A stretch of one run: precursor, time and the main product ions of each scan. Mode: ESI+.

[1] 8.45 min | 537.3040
537.305 100
467.141 8
463.281 8
417.169 8
400.163 10
391.803 8
375.248 12
351.974 9
341.173 9
305.168 8
300.855 12
296.138 9
281.815 8
264.981 9
240.907 8
240.052 9
234.987 9
218.087 9
209.103 12
203.052 8
200.141 9
199.113 12
197.169 14
184.078 10
169.065 11
168.061 9
167.083 8
159.108 10
158.995 12
157.127 10
151.044 8
135.962 8
129.109 10
104.068 8
97.062 14
84.082 13

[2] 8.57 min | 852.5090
852.507 100
850.811 11
850.475 13
848.493 10
839.418 14
709.429 12
630.175 10
556.256 10
518.335 12
502.203 10
492.743 15
487.268 10
469.335 10
459.243 12
442.289 10
428.210 10
384.260 11
374.870 10
367.248 9
333.134 11
313.871 10
306.844 11
286.908 11
269.173 11
263.137 16
259.059 11
228.143 10
219.131 10
186.025 16
169.130 11
136.081 13
130.085 23
120.081 19
119.047 11
116.069 17
91.047 10

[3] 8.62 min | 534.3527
534.346 38
525.262 11
516.341 11
490.257 9
478.325 11
367.065 10
342.107 9
327.259 9
325.201 9
314.907 11
312.115 9
293.000 9
278.109 9
258.077 13
254.963 12
227.867 12
219.110 9
208.933 11
199.020 9
195.001 10
185.074 9
184.072 100
184.021 12
182.997 10
180.114 11
150.956 9
139.890 9
135.115 12
125.001 9
120.987 10
119.049 18
104.109 17
102.058 16
98.986 16
87.061 13
86.099 12

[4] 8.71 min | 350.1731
320.154 8
319.131 6
311.199 10
291.979 8
267.167 9
267.111 8
256.155 7
230.133 6
228.137 8
218.126 5
209.978 9
202.884 9
192.911 12
184.137 10
184.021 9
180.104 7
164.064 16
164.003 13
163.067 9
162.065 7
160.987 8
157.974 9
148.063 13
138.049 47
137.968 9
137.059 14
136.051 100
125.116 14
124.113 57
117.081 16
115.037 34
108.022 9
105.075 17

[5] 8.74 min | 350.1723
350.169 3
348.172 3
317.134 3
256.153 10
255.153 3
245.932 4
228.137 7
218.130 9
215.123 5
205.008 3
201.172 4
176.160 4
162.067 7
158.980 6
158.006 4
157.974 4
152.148 3
145.891 3
141.143 7
139.058 4
138.868 4
138.091 3
138.048 20
137.058 7
136.090 2
136.052 100
125.115 5
125.076 5
124.144 3
124.111 63
124.084 7
123.117 22
115.036 8
107.086 10
101.024 6
95.086 4

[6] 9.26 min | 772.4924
772.485 100
769.838 5
768.502 10
759.783 5
665.245 5
622.023 4
612.964 5
558.110 4
530.241 4
512.071 5
479.874 5
463.174 5
449.962 5
429.998 5
371.155 7
370.042 5
365.107 4
358.160 4
341.982 4
331.159 4
329.190 7
312.186 4
293.227 6
255.048 4
248.220 6
234.905 5
229.153 5
212.147 6
199.118 6
159.090 5
157.118 5
130.084 5
120.084 4
113.058 5
107.049 10
101.066 5

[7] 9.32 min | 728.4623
728.464 100
710.637 10
655.038 10
652.405 11
623.017 10
622.027 18
613.274 14
596.919 10
547.335 9
530.942 9
527.315 12
527.232 14
498.165 15
479.835 10
430.934 9
425.187 11
419.047 13
383.173 9
377.778 12
371.164 15
365.102 10
329.952 13
287.151 11
263.194 18
262.250 12
256.148 13
199.090 11
180.077 11
178.127 13
164.021 9
162.073 10
130.046 12
104.070 34
87.045 16

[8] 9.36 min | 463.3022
463.302 100
444.508 4
422.208 3
405.138 3
402.964 3
377.179 3
353.169 3
348.339 3
337.158 5
300.996 5
296.159 3
249.214 3
236.991 3
232.070 3
219.066 3
217.040 4
214.919 3
213.051 3
199.091 3
188.070 3
186.940 4
184.172 4
180.032 3
177.019 3
165.000 3
160.992 2
154.939 3
142.942 3
142.054 4
141.099 3
136.075 3
118.077 3
111.088 4
111.047 4
110.069 4
95.045 3

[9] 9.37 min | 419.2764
419.275 100
404.023 4
379.871 3
366.155 3
357.231 4
347.201 3
341.103 3
333.165 3
320.151 3
294.144 3
293.141 9
278.148 3
271.969 3
255.109 4
232.091 6
207.988 3
203.046 3
190.924 4
190.892 3
184.988 4
171.062 5
163.108 3
156.951 5
155.080 3
149.017 5
144.000 5
127.034 3
112.045 3
84.080 4

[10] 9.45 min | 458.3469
442.326 10
441.316 17
357.263 15
355.070 11
335.256 12
318.148 11
315.179 65
292.239 18
291.232 42
279.919 11
273.220 13
248.212 41
247.205 84
214.095 12
209.157 11
209.119 48
195.140 13
193.134 10
177.116 12
175.017 15
166.092 22
165.091 58
163.113 12
150.064 13
149.093 13
147.080 44
145.075 10
136.087 13
133.085 17
132.097 12
121.064 100
119.084 13
103.054 11
98.070 14
93.069 42
89.059 21

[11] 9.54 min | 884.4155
801.411 12
760.193 21
744.867 14
731.764 11
727.276 13
704.428 10
621.237 10
554.501 12
553.496 20
552.499 100
534.497 11
532.354 11
511.729 9
486.184 41
387.795 11
373.846 10
366.977 10
324.128 56
306.131 17
299.284 10
298.281 19
288.109 14
280.258 12
262.247 10
237.224 11
237.123 10
230.078 12
204.085 11
203.047 18
162.075 46
148.128 9
145.051 14
144.062 21
133.051 16
121.097 13
98.980 12

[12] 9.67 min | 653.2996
653.301 100
607.280 6
599.245 8
598.241 24
597.235 44
596.231 5
580.226 10
579.226 7
569.248 10
552.232 5
551.230 8
542.172 8
541.176 34
514.188 7
500.210 7
495.169 10
409.083 8
395.128 5
391.071 9
377.110 5
287.026 6
262.257 5
257.126 10
230.075 5
211.055 6
201.069 7
186.082 6
170.989 6
166.094 6
165.136 11
165.091 30
164.926 5
148.128 5
138.099 6
123.076 6
119.088 6

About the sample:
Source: Solanum tuberosum
MS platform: maXis Impact
Material: potato tuber
Method: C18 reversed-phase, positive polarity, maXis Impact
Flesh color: White
Strain: Atlantic
Treatment: Baked
Data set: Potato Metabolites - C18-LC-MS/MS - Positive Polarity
